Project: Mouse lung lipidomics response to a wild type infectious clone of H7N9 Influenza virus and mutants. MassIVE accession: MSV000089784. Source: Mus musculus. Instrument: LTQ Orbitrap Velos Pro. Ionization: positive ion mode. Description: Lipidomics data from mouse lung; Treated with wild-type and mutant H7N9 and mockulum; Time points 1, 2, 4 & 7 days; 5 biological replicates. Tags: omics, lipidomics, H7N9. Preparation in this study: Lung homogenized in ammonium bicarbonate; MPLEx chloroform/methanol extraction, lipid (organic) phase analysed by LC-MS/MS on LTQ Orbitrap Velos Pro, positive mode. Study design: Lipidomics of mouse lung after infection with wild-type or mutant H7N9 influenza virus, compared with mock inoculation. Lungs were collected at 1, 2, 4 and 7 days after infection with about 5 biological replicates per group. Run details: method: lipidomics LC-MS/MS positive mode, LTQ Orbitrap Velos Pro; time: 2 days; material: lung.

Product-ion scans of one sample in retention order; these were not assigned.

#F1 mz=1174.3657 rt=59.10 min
1112.199  249; 1111.245  219; 504.058  110; 503.095  321; 445.095  240; 430.063  358;
429.052  999; 371.073  188; 356.019  216; 355.023  838; 340.970  370; 324.924  94;
280.989  295; 266.927  96

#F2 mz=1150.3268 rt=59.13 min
1115.386  999; 1114.747  306; 1113.653  94; 505.065  88; 432.125  77; 431.107  274;
430.082  68; 429.117  128; 357.073  122; 356.113  72; 355.054  196; 340.985  62;
283.045  64; 281.080  71

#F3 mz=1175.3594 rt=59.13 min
1114.145  739; 504.206  369; 446.176  243; 445.095  222; 431.124  598; 430.107  595;
429.140  996; 371.132  458; 358.102  254; 357.069  564; 356.085  810; 355.090  999;
342.082  217; 281.035  249

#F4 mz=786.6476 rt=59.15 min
768.728  108; 727.568  230; 726.522  155; 603.644  31; 185.034  75; 184.035  999

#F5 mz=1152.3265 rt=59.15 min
1148.407  407; 844.000  462; 650.021  369; 533.917  402; 484.518  398; 478.671  414;
408.419  419; 372.773  381; 356.141  378; 352.981  376; 184.069  430; 128.143  631;
128.032  999; 127.920  455

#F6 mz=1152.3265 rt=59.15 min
1117.296  999; 1116.649  299; 1115.670  87; 507.160  82; 504.188  60; 433.097  89;
432.111  62; 431.103  175; 430.082  70; 429.263  56; 358.129  89; 357.119  164;
356.110  80; 355.094  76

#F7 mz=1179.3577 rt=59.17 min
1116.395  999; 1115.407  380; 1051.305  263; 506.203  252; 505.203  272; 433.135  224;
432.204  456; 431.195  414; 430.076  322; 429.099  879; 358.133  318; 357.136  353;
356.173  784; 343.080  324

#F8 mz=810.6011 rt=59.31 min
751.584  999; 750.862  110; 669.645  53; 627.606  183; 184.019  80

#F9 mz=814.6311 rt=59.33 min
796.731  87; 795.728  58; 771.663  48; 755.626  71; 754.554  120; 753.627  40;
673.599  49; 629.574  317; 186.029  75; 184.993  198; 184.030  999

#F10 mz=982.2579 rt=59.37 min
965.985  224; 520.200  275; 519.294  235; 446.189  266; 445.194  690; 430.087  223;
429.206  563; 372.182  981; 371.055  859; 356.158  329; 355.101  999; 342.057  398;
341.061  426; 280.990  789

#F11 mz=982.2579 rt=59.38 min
964.918  104; 963.867  126; 938.307  75; 519.135  266; 503.211  182; 445.038  999;
430.129  88; 429.093  486; 371.097  904; 355.001  844; 341.032  651; 324.915  89;
280.991  732; 266.974  209

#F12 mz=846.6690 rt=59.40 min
828.729  297; 810.765  56; 803.562  149; 801.742  90; 788.707  127; 787.601  623;
786.556  148; 783.781  96; 706.651  58; 705.682  999; 661.680  780; 564.284  123;
562.264  72; 184.058  279

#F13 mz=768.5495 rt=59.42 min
725.560  154; 709.543  352; 627.578  999; 183.985  30

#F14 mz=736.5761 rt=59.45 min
186.078  113; 185.077  247; 184.074  999

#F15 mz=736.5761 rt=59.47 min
736.586  68; 185.950  114; 184.926  309; 183.992  999

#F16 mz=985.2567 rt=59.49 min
967.833  999; 967.012  491; 506.261  381; 446.256  663; 445.165  718; 430.212  510;
372.107  480; 370.996  717; 356.100  428; 355.106  657; 343.121  529; 341.101  466;
282.050  454; 281.070  362

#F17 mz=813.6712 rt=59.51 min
795.750  144; 794.713  40; 754.591  212; 753.592  326; 752.633  60; 629.561  60;
628.584  91; 186.053  44; 185.014  175; 184.033  999

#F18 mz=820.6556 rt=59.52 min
803.507  70; 802.589  158; 778.545  44; 777.570  498; 776.527  122; 762.624  956;
761.578  487; 760.586  322; 757.843  45; 697.659  48; 679.588  999; 678.337  121;
635.600  149; 183.999  542

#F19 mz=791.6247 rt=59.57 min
186.078  205; 185.077  304; 184.074  999; 125.000  33

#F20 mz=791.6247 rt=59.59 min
748.585  99; 747.516  38; 650.551  110; 649.697  32; 185.969  217; 184.975  343;
183.998  999

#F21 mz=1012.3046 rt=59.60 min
994.981  200; 978.382  488; 964.237  999; 963.157  238; 957.609  611; 948.166  132;
504.126  291; 503.115  659; 430.184  210; 429.100  583; 356.167  142; 355.069  354;
341.065  118; 281.110  120

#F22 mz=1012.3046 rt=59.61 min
994.880  133; 993.826  143; 977.374  227; 963.302  770; 956.666  999; 955.538  442;
503.134  695; 445.172  118; 429.181  633; 371.270  153; 355.133  294; 341.073  255;
281.100  217; 267.027  99

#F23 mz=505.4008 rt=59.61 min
447.288  999; 346.976  616; 301.058  474; 299.065  403; 283.050  312; 195.241  321;
163.016  519; 151.043  395; 149.045  857; 125.001  436; 123.116  318; 123.081  404;
109.102  598; 97.102  448

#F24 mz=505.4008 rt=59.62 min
496.940  192; 488.461  214; 487.463  999; 469.470  87; 460.317  226; 459.502  92;
447.270  427; 445.380  158; 417.151  333; 416.366  86; 284.010  109; 283.011  549;
282.025  222; 281.036  327

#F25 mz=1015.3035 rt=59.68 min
980.331  460; 966.323  999; 965.585  252; 964.796  220; 506.108  127; 504.172  232;
431.977  248; 431.110  328; 430.257  353; 429.247  251; 356.110  193; 343.111  140;
283.009  260; 282.080  148

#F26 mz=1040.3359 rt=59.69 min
978.223  307; 964.414  912; 963.651  308; 504.146  959; 503.223  781; 446.180  329;
430.230  699; 429.139  999; 356.067  679; 355.088  899; 341.948  316; 341.083  555;
282.095  366; 281.134  975

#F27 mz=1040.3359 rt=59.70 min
977.317  332; 963.317  436; 962.656  113; 519.123  85; 503.089  954; 445.101  294;
429.809  53; 429.165  999; 371.136  226; 355.030  652; 340.947  331; 325.036  64;
281.036  485; 267.033  173

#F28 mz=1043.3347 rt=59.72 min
980.436  470; 966.367  400; 506.204  400; 505.140  999; 504.069  380; 503.066  545;
431.046  981; 430.112  376; 429.190  459; 371.170  391; 358.074  366; 356.094  354;
282.043  397; 281.214  369

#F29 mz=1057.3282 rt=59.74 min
1040.134  999; 1038.624  420; 1013.157  474; 1012.088  438; 998.841  505; 996.899  234;
994.712  213; 759.003  827; 744.782  425; 672.197  429; 506.344  339; 356.231  536;
344.104  397; 265.991  225

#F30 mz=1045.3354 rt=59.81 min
982.248  559; 968.276  999; 507.250  427; 506.251  663; 505.222  686; 504.244  393;
433.177  477; 432.106  569; 431.111  440; 430.134  451; 429.276  411; 357.168  791;
356.029  355; 355.116  432

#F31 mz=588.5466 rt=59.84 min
572.237  31; 571.584  535; 570.605  780; 558.728  138; 554.420  53; 553.610  999;
552.533  46; 543.586  64; 525.476  85; 474.878  31; 315.271  299; 314.299  560;
313.285  282; 262.258  565

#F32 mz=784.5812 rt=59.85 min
726.339  39; 725.566  999; 724.898  146; 643.669  46; 601.574  150

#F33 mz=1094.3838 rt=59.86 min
1077.465  999; 1062.120  313; 1051.778  368; 1007.961  500; 905.689  483; 868.457  295;
721.618  289; 706.781  330; 633.550  310; 599.527  416; 572.444  412; 545.142  275;
488.182  406; 267.136  323

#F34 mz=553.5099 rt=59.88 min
241.209  96; 240.232  950; 239.226  999; 222.205  95; 221.213  97; 166.144  30;
165.158  58; 152.106  39; 151.098  63; 138.097  59; 137.067  110; 125.103  57;
124.079  47; 123.075  125

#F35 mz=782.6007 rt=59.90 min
764.652  202; 763.753  73; 723.576  463; 722.626  192; 641.663  999; 599.554  57;
394.334  278; 393.342  565; 392.342  436; 391.350  152; 390.349  239; 389.355  130;
184.060  97

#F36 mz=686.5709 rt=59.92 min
431.088  421; 361.027  999; 360.030  481; 359.029  893; 357.068  596; 356.071  301;
355.070  577; 343.016  629; 342.019  332; 341.305  461; 341.018  555; 225.043  466;
221.085  519; 149.045  555

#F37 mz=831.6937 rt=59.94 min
813.710  175; 812.904  33; 772.587  46; 447.335  298; 446.330  330; 386.257  75;
385.259  77; 183.964  999

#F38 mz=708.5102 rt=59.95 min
663.453  160; 607.391  660; 551.329  999; 495.266  652; 439.203  39; 185.077  45;
184.073  203

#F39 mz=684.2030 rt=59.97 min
429.090  354; 418.996  68; 400.986  119; 359.029  999; 355.070  579; 341.018  640;
299.062  166; 285.010  218; 281.052  117; 239.095  186; 225.043  306; 221.085  354;
167.056  61; 149.045  290

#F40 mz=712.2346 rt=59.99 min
294.316  423; 266.285  999

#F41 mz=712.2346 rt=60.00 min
695.442  74; 694.815  119; 667.503  170; 666.652  91; 653.494  67; 592.998  326;
591.536  93; 587.627  71; 503.171  104; 439.440  107; 429.045  339; 355.070  76;
294.282  441; 266.226  999

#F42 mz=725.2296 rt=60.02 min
682.487  69; 666.483  44; 605.545  43; 601.515  145; 600.570  69; 579.536  214;
542.492  132; 441.236  50; 184.074  72; 164.009  152; 146.982  999; 120.966  146;
109.102  40; 95.086  42

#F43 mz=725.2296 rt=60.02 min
707.510  118; 706.581  77; 682.573  154; 681.511  342; 680.453  69; 666.425  157;
627.576  110; 601.568  999; 600.622  174; 579.541  109; 365.233  225; 364.231  358;
362.314  86; 361.240  105

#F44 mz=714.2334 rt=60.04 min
696.386  309; 668.792  246; 654.819  201; 595.318  423; 593.938  297; 431.209  619;
430.184  256; 429.141  382; 309.243  341; 295.344  223; 294.286  706; 283.280  644;
267.319  999; 266.238  994

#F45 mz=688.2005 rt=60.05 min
431.087  280; 363.025  441; 362.027  421; 361.027  999; 360.029  375; 359.034  364;
357.068  581; 345.014  255; 344.017  262; 343.016  589; 225.044  235; 223.080  233;
221.084  282; 149.045  404

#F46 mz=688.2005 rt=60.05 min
671.334  128; 433.060  871; 432.071  549; 431.056  999; 430.084  240; 429.049  150;
359.050  97; 358.037  82; 357.053  207; 356.051  65; 345.056  77; 343.938  65;
343.005  141; 342.087  72

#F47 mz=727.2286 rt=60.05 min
709.685  251; 684.616  945; 683.649  999; 682.637  142; 667.652  110; 629.641  318;
607.741  128; 603.724  201; 602.656  520; 586.537  125; 415.425  103; 414.343  101;
365.396  142; 364.415  181

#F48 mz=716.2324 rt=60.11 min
699.411  67; 698.614  568; 697.604  180; 657.680  91; 653.533  98; 609.362  151;
575.464  832; 378.288  999; 364.350  504; 339.320  195; 313.365  50; 309.317  108;
283.277  56; 184.049  262

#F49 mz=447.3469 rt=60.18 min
431.155  43; 307.131  314; 289.080  999; 287.907  50; 148.928  48; 141.071  689;
99.082  157

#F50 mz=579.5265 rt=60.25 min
505.471  129; 322.295  190; 315.259  144; 314.253  218; 313.264  173; 267.214  380;
266.210  999; 265.208  689; 248.222  223; 247.234  171; 241.184  151; 240.219  492;
239.198  402; 135.032  133

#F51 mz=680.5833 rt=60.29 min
663.542  263; 662.541  999; 645.559  41; 644.526  50; 635.684  239; 634.794  82;
624.507  217; 623.555  51; 617.590  301; 599.544  60; 575.656  65; 568.415  49;
547.804  58; 381.429  42

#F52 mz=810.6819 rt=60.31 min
751.524  103; 627.532  376; 605.551  255; 264.269  41; 184.073  999; 146.982  589

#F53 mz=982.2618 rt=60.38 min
519.220  314; 503.205  168; 445.148  999; 433.244  206; 429.094  599; 371.076  957;
355.077  832; 341.082  549; 324.949  145; 297.089  131; 281.046  529; 266.952  240;
250.956  85; 248.967  93

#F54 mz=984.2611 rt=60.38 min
447.256  423; 446.156  441; 445.139  900; 431.114  388; 430.210  414; 429.206  724;
373.178  833; 371.186  945; 357.111  416; 356.098  527; 355.069  999; 341.109  377;
281.107  823; 266.998  407

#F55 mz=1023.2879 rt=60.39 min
1007.237  471; 1005.935  999; 965.706  685; 964.847  486; 909.040  398; 906.664  487;
852.046  341; 810.648  393; 745.223  371; 743.707  777; 678.536  684; 601.777  368;
579.438  479; 420.674  354

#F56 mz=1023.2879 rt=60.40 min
1005.944  602; 1005.060  999; 979.174  509; 932.610  441; 910.865  568; 816.157  515;
778.791  815; 711.868  667; 505.146  528; 470.566  521; 447.455  598; 354.984  436;
330.243  432; 297.249  443

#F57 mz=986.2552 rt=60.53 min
448.153  430; 447.222  999; 446.162  517; 445.084  410; 432.145  310; 373.187  491;
372.240  293; 357.124  345; 356.121  289; 355.024  662; 341.029  423; 283.055  312;
281.126  447; 266.986  298

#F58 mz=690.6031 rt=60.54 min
673.595  317; 672.637  582; 671.875  139; 645.561  999; 627.530  225; 549.471  490;
435.024  105; 434.185  143; 433.085  218; 378.264  140; 361.242  131; 341.360  658;
287.226  131; 184.028  199

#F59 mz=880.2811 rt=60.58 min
311.098  58; 239.076  218; 238.080  262; 237.079  999; 223.064  34; 163.061  42

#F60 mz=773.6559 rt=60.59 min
755.723  161; 632.663  144; 184.051  999

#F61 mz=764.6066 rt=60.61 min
764.606  35; 186.078  100; 185.077  245; 184.074  999

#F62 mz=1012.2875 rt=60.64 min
994.873  882; 994.028  999; 952.278  657; 521.117  353; 447.135  474; 429.187  493;
401.298  363; 390.420  359; 371.106  448; 361.113  433; 355.164  626; 283.139  406;
281.068  620; 251.085  353

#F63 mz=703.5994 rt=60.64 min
340.293  153; 339.290  111; 184.073  999

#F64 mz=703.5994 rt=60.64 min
703.594  206; 686.632  69; 685.608  630; 643.562  43; 605.482  47; 562.655  30;
393.383  38; 391.304  174; 390.324  131; 365.279  793; 364.261  999; 340.250  234;
339.298  250; 184.031  723

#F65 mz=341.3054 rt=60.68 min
323.280  88; 285.237  999; 267.249  552; 249.255  173; 151.075  90; 137.091  166;
123.066  207; 111.105  214; 109.054  272; 97.085  296; 95.076  308; 85.104  93;
83.106  147; 81.091  212

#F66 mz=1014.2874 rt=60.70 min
996.914  480; 996.017  999; 965.135  318; 954.072  670; 926.867  331; 804.319  250;
729.647  269; 505.121  261; 431.431  286; 373.296  426; 355.134  291; 282.974  373;
281.108  363; 252.913  251

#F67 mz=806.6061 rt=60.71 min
788.626  364; 762.590  124; 665.623  966; 446.333  999; 422.297  65; 421.309  134;
420.313  688; 418.323  118; 415.321  202; 392.272  446; 390.273  92; 387.282  224;
361.271  155; 184.005  108

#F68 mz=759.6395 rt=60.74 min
741.666  167; 661.621  124; 639.679  37; 618.639  266; 463.223  42; 391.320  39;
184.027  999

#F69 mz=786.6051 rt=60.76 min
768.689  91; 727.520  220; 726.522  378; 725.560  35; 645.601  79; 603.528  37;
602.623  58; 601.532  41; 184.966  38; 183.966  999

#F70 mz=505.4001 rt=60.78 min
497.078  137; 488.501  215; 487.548  999; 469.533  111; 460.291  532; 447.427  305;
445.404  137; 431.293  140; 417.119  312; 405.453  111; 341.328  168; 283.048  439;
282.077  122; 281.129  280

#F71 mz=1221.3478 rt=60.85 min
1186.245  999; 1169.975  125; 996.409  65; 948.326  62; 815.129  88; 768.878  67;
754.507  92; 577.270  56; 520.112  41; 504.152  121; 503.222  55; 430.244  80;
429.327  89; 340.906  122

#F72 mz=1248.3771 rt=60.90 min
1186.383  695; 1185.542  196; 504.215  490; 503.215  855; 430.164  877; 429.149  999;
371.070  701; 356.146  417; 355.172  783; 342.140  486; 341.055  459; 325.153  224;
282.093  237; 267.013  202

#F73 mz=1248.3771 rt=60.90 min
1185.360  342; 1169.296  101; 947.467  65; 577.199  99; 503.131  440; 445.073  196;
429.079  999; 371.060  81; 369.170  51; 355.081  777; 341.068  424; 295.196  55;
281.053  314; 267.017  127

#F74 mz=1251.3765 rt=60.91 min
1188.492  999; 949.167  133; 805.219  183; 503.231  228; 447.096  154; 431.234  158;
430.166  815; 429.194  456; 357.109  164; 355.126  276; 343.025  487; 340.962  340;
281.115  512; 266.951  170

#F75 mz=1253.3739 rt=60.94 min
1190.301  999; 505.240  451; 504.156  239; 433.068  715; 431.977  205; 431.123  432;
430.028  738; 429.210  568; 358.350  189; 357.137  335; 355.159  246; 342.110  181;
341.099  302; 328.175  198

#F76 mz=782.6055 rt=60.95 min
764.658  75; 723.526  141; 722.547  48; 641.610  999; 422.318  58; 421.345  115;
420.350  66; 394.300  35; 393.328  102; 392.327  48; 390.312  124

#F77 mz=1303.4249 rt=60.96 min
1286.239  208; 1061.293  188; 997.990  184; 996.881  999; 989.843  108; 978.691  136;
902.171  38; 744.763  53; 647.267  158; 526.515  152; 524.386  147; 498.537  106

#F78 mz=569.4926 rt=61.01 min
552.652  71; 551.493  999; 524.554  49; 513.515  102; 509.313  71; 303.229  116;
285.150  630; 267.112  929; 243.016  55; 215.059  414; 211.068  87; 197.120  55;
191.141  50; 159.169  66

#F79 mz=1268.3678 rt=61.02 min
1252.158  704; 1250.162  999; 1207.970  149; 1207.019  192; 1204.213  296; 1164.009  156;
1120.290  240; 877.798  264; 850.830  174; 815.578  182; 800.776  242; 653.105  156;
620.356  232; 412.282  176

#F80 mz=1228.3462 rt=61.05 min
1228.368  999; 1227.479  102

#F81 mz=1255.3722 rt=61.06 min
1221.251  281; 1212.412  430; 1192.248  657; 1118.251  293; 1049.725  428; 654.887  336;
506.142  296; 449.258  295; 433.117  465; 430.218  319; 358.013  397; 357.080  999;
355.075  566; 347.024  282

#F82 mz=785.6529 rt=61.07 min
767.621  134; 727.558  31; 726.524  999; 725.575  191; 644.603  181; 602.616  144;
183.980  701

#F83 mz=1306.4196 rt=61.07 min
1288.211  999; 1277.452  401; 1234.332  243; 1122.148  190; 1096.084  141; 1069.044  330;
1062.200  162; 998.774  627; 997.867  153; 950.031  138; 862.680  99; 801.142  91;
435.289  112; 355.182  111

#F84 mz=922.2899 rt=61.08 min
904.686  772; 886.667  180; 863.580  182; 862.693  525; 837.787  999; 811.771  402;
810.646  204; 782.605  162; 445.166  444; 429.103  276; 371.112  589; 355.110  283;
341.001  325; 305.927  176

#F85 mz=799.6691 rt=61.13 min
781.741  220; 658.633  167; 184.003  999

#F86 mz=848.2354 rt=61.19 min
789.599  171; 788.624  281; 707.619  161; 459.089  67; 445.050  120; 429.054  79;
385.074  63; 371.035  138; 355.012  107; 340.973  59; 311.028  141; 237.021  999;
206.984  74; 183.993  49

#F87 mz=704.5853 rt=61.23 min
689.285  46; 688.595  999; 687.715  81; 670.627  65; 600.554  423; 599.550  50;
564.646  32; 408.326  262; 407.320  196; 393.297  103; 392.270  95; 183.998  36

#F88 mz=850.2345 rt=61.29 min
239.076  224; 238.080  256; 237.080  999; 223.063  70; 184.073  197

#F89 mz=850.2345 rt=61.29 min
791.597  75; 790.710  144; 709.676  368; 708.687  127; 447.212  79; 371.182  90;
355.045  88; 313.197  73; 312.106  88; 311.106  130; 239.134  264; 238.044  300;
237.063  999; 207.056  80

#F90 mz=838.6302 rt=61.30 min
791.617  41; 780.598  32; 779.633  329; 778.661  999; 777.734  134; 756.694  31;
655.665  37; 654.600  85; 653.630  528; 652.762  40; 183.995  311

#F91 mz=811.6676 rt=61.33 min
793.728  179; 752.609  999; 751.563  711; 670.703  31; 628.589  126; 627.625  94;
184.041  799
